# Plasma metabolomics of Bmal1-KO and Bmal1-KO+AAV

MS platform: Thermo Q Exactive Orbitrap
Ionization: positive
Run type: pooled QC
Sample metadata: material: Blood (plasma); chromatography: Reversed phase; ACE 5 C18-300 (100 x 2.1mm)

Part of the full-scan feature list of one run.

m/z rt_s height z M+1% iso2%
125.023 13 5.9e4 - - -
124.039 13 4.2e4 - - -
135.080 14 1.6e5 - - -
113.023 14 8.3e4 - - -
145.122 14 3.8e5 1 10 -
193.120 14 5.9e4 - - -
233.078 14 3.7e4 - - -
82.027 14 8.0e4 - - -
201.972 14 3.5e4 - - -
117.091 14 3.8e5 - - -
193.083 14 4.3e4 - - -
88.048 14 3.9e4 - - -
75.045 15 1.1e5 - - -
165.054 15 3.7e4 - - -
103.076 15 2.8e5 - - -
75.027 15 1.1e5 - - -
95.049 15 6.0e4 - - -
195.137 15 4.4e4 - - -
79.055 15 9.4e4 - - -
100.040 15 8.4e4 - - -
109.065 15 1.4e5 - - -
155.070 15 9.2e4 - - -
76.040 15 4.3e4 - - -
149.940 15 3.7e4 - - -
133.101 16 6.7e4 - - -
113.035 16 3.5e4 - - -
171.063 16 3.4e4 - - -
135.945 16 3.7e5 - - -
153.955 16 1.3e5 - - -
119.085 16 1.2e5 - - -
173.153 16 8.8e4 - - -
125.960 16 7.2e4 - - -
167.055 16 6.8e4 - - -
189.127 16 3.8e4 - - -
257.247 16 3.3e4 - - -
131.106 17 1.8e5 - - -
93.037 17 1.2e5 - - -
193.158 17 5.4e4 - - -
101.023 17 5.1e4 - - -
164.115 17 4.6e4 - - -
